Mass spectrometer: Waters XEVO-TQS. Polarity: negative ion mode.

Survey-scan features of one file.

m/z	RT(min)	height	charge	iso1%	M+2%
172.724	0.35	2.9e6	-	-	-
116.897	0.35	2.6e6	-	-	-
172.404	0.35	2.5e6	-	-	-
170.804	0.35	2.3e6	-	-	-
477.635	0.40	1.6e6	-	-	-
171.892	0.44	1.1e7	-	-	-
172.020	0.44	9.3e6	-	-	-
171.828	0.44	9.1e6	-	-	-
172.084	0.44	7.7e6	-	-	-
171.700	0.44	7.2e6	-	-	-
171.636	0.44	6.2e6	-	-	-
172.212	0.44	4.8e6	-	-	-
171.444	0.44	4.1e6	-	-	-
158.511	0.44	2.2e6	-	-	-
171.572	0.48	6.4e6	-	-	-
172.148	0.48	5.9e6	-	-	-
172.340	0.48	2.8e6	-	-	-
266.641	0.48	1.8e6	-	-	-
171.956	0.53	6.9e6	-	-	-
159.152	0.53	2.5e6	-	-	-
171.764	0.57	7.8e6	-	-	-
478.083	0.57	7.2e6	-	-	-
171.508	0.57	5.5e6	-	-	-
255.822	0.57	5.2e6	-	-	-
338.917	0.57	4.3e6	-	-	-
159.088	0.57	3.3e6	-	-	-
152.237	0.57	3.1e6	-	-	-
92.695	0.57	3.1e6	-	-	-
151.597	0.57	2.2e6	-	-	-
479.363	0.57	2.1e6	-	-	-
498.311	0.57	2.0e6	-	-	-
367.019	0.57	2.0e6	-	-	-
499.143	0.57	1.9e6	-	-	-
136.872	0.57	1.8e6	-	-	-
151.533	0.57	1.7e6	-	-	-
201.150	0.57	1.7e6	-	-	-
136.168	0.57	1.6e6	-	-	-
241.290	0.57	1.6e6	-	-	-
264.785	0.62	2.0e6	-	-	-
227.142	0.62	2.0e6	-	-	-
152.301	0.62	1.9e6	-	-	-
252.941	0.62	1.8e6	-	-	-
171.316	0.62	1.7e6	-	-	-
632.412	0.62	1.6e6	-	-	-
166.002	0.66	1.3e8	-	-	-
165.746	0.66	1.3e8	-	-	-
165.938	0.66	1.3e8	-	-	-
166.130	0.66	1.3e8	-	-	-
283.286	0.66	3.3e7	-	-	-
283.158	0.66	3.3e7	-	-	-
283.094	0.66	3.2e7	-	-	-
283.222	0.66	3.2e7	-	-	-
283.350	0.66	3.0e7	-	-	-
282.966	0.66	2.9e7	-	-	-
283.414	0.66	2.7e7	-	-	-
283.030	0.66	2.5e7	-	-	-
282.902	0.66	2.3e7	-	-	-
282.838	0.66	2.1e7	-	-	-
283.478	0.66	1.9e7	-	-	-
282.774	0.66	1.9e7	-	-	-
283.542	0.66	1.6e7	-	-	-
282.710	0.66	1.4e7	-	-	-
282.646	0.66	1.4e7	-	-	-
281.109	0.66	1.2e7	-	-	-
281.045	0.66	1.0e7	-	-	-
283.606	0.66	9.6e6	-	-	-
280.853	0.66	8.4e6	-	-	-
281.301	0.66	8.1e6	-	-	-
283.670	0.66	7.9e6	-	-	-
284.182	0.66	7.5e6	-	-	-
284.246	0.66	6.8e6	-	-	-
280.981	0.66	6.7e6	-	-	-
283.862	0.66	6.6e6	-	-	-
284.118	0.66	5.9e6	-	-	-
283.990	0.66	5.7e6	-	-	-
283.926	0.66	5.2e6	-	-	-
284.054	0.66	5.1e6	-	-	-
284.310	0.66	5.0e6	-	-	-
282.582	0.66	4.9e6	-	-	-
478.531	0.66	4.6e6	-	-	-
283.798	0.66	4.1e6	-	-	-
284.502	0.66	4.0e6	-	-	-
284.438	0.66	3.9e6	-	-	-
165.298	0.66	3.8e6	-	-	-
168.755	0.66	3.4e6	-	-	-
116.769	0.66	3.4e6	-	-	-
168.627	0.66	3.0e6	-	-	-
158.639	0.66	2.7e6	-	-	-
135.079	0.66	2.7e6	-	-	-
284.566	0.66	2.5e6	-	-	-
134.759	0.66	1.9e6	-	-	-
311.070	0.66	1.9e6	-	-	-
135.015	0.66	1.8e6	-	-	-
134.887	0.66	1.8e6	-	-	-
147.115	0.66	1.6e6	-	-	-
254.926	0.70	3.1e7	-	-	-
254.990	0.70	3.1e7	-	-	-
255.182	0.70	3.0e7	-	-	-
255.054	0.70	2.9e7	-	-	-
255.374	0.70	2.6e7	-	-	-
